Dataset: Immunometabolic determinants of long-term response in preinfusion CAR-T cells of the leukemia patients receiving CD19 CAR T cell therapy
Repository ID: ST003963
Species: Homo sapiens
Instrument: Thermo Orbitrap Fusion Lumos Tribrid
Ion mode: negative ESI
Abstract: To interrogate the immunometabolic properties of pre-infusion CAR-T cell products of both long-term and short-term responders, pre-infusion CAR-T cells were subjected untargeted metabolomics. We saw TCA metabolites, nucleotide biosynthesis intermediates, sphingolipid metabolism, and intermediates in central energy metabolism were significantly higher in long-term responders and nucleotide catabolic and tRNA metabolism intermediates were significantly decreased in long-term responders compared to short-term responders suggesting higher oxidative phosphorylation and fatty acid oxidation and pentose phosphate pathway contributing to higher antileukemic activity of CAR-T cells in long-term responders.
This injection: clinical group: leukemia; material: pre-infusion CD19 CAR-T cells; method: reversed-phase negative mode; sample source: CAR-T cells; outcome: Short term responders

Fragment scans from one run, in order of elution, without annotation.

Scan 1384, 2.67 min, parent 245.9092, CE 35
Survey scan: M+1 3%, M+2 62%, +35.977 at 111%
m/z	abundance
245.9085	690
125.8727	9999

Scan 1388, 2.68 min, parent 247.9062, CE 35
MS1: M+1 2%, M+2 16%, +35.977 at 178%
m/z	abundance
247.9054	615
127.8698	9999

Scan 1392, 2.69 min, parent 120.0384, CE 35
m/z	abundance
120.0378	2274
102.0272	248
101.0209	525
76.0480	9999

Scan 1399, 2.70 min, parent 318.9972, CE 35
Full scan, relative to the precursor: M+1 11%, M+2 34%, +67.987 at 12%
m/z	abundance
318.9967	7192
298.9741	359
275.0067	9999
238.2998	318
232.9662	5825
209.9753	375
208.0272	546
204.9711	734
193.9799	3806
188.9764	797
177.9851	6830
175.9708	873
165.9866	1086
149.9902	4765
148.9837	359
147.9763	467
143.0256	373
133.9954	3181
59.0606	285

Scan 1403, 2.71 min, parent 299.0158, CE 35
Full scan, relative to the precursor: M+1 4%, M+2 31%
m/z	abundance
211.0357	1744
194.9747	2138
179.9857	1337
178.9790	1516
175.9573	2619
168.9993	594
167.0458	3239
164.0019	1014
162.9958	1239
159.9738	1539
151.9911	632
150.9845	3557
134.9893	937
131.9677	2395
131.9456	1154
127.9395	1610
126.9048	1056
121.0441	9999
106.9948	3640
103.9395	2854
102.9333	978
77.0544	2898

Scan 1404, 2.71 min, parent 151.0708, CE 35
m/z	abundance
151.0704	3215
133.0598	329
123.0445	244
118.8993	440
110.1115	215
107.0502	226
106.0773	8988
88.9878	458
88.0667	9999
86.0510	3581

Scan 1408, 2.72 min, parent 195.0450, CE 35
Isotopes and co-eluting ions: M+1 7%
m/z	abundance
195.0442	1794
184.8910	680
182.0677	510
160.8416	9999
154.8396	592
130.9921	2829
119.9434	531
114.0271	7226
113.0208	8974
112.0146	3181
102.0127	435
90.0273	1155
89.0543	994
89.0209	5883
88.0479	2976
88.0147	2605
87.0418	1246
61.0593	950
60.0530	978

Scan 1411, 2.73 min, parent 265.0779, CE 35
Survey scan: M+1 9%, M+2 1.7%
m/z	abundance
121.0441	9999
102.0273	445
77.0543	3288

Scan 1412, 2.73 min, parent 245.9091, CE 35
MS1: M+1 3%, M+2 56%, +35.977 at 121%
m/z	abundance
245.9088	688
125.8729	9999

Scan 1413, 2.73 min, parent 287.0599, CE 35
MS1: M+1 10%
m/z	abundance
267.0538	411
261.0679	369
248.9085	222
232.9661	978
143.0257	306
129.8666	477
127.8700	212
121.0440	9999
102.0272	481
77.0543	3122

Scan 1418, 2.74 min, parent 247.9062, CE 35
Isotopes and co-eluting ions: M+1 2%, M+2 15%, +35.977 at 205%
m/z	abundance
247.9054	716
127.8698	9999

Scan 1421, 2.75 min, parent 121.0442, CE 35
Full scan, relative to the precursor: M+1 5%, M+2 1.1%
m/z	abundance
121.0440	2434
102.0272	728
77.0543	9999
